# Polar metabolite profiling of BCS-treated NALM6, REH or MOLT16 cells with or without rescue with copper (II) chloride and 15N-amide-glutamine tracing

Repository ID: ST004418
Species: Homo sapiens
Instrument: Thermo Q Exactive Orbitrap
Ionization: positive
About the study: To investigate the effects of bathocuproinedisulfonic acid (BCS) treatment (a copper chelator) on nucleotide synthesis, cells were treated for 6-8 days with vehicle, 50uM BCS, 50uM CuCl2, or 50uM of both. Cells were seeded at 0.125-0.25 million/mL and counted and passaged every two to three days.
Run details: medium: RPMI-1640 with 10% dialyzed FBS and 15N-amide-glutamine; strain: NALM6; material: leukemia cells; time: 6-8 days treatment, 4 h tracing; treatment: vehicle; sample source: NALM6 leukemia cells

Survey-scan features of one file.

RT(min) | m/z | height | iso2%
11.09 | 231.097 | 1.2e6 | -
11.09 | 321.091 | 1.1e6 | -
11.09 | 249.107 | 9.6e5 | -
11.09 | 132.077 | 7.6e5 | -
11.11 | 508.003 | 1.3e7 | -
11.11 | 509.997 | 1.3e7 | -
11.11 | 210.061 | 6.6e6 | 1
11.11 | 531.966 | 3.0e6 | 14
11.11 | 529.971 | 2.7e6 | -
11.11 | 406.005 | 1.8e6 | -
11.11 | 737.991 | 1.5e6 | 105
11.11 | 572.992 | 1.5e6 | -
11.11 | 570.997 | 1.4e6 | -
11.11 | 291.129 | 1.3e6 | -
11.11 | 585.085 | 1.3e6 | -
11.16 | 124.087 | 4.5e6 | -
11.16 | 74.097 | 2.1e6 | -
11.16 | 102.055 | 1.9e6 | -
11.24 | 509.004 | 1.8e6 | -
11.24 | 334.088 | 1.4e6 | -
11.24 | 226.180 | 1.0e6 | -
11.24 | 340.086 | 7.3e5 | -
11.24 | 530.972 | 7.1e5 | -
11.26 | 130.050 | 8.1e6 | -
11.26 | 212.095 | 4.6e6 | 6
11.26 | 124.087 | 3.8e6 | -
11.26 | 165.088 | 2.5e6 | -
11.26 | 226.056 | 2.5e6 | -
11.26 | 148.074 | 2.4e6 | -
11.26 | 136.062 | 2.0e6 | 98
11.26 | 258.109 | 1.6e6 | -
11.26 | 118.086 | 1.6e6 | -
11.26 | 365.081 | 1.5e6 | -
11.26 | 278.086 | 9.7e5 | -
11.26 | 131.047 | 9.1e5 | -
11.26 | 231.097 | 8.5e5 | -
11.29 | 231.011 | 3.3e6 | -
11.33 | 134.045 | 8.3e5 | -
11.41 | 247.055 | 1.8e6 | -
11.43 | 375.113 | 1.6e6 | 21
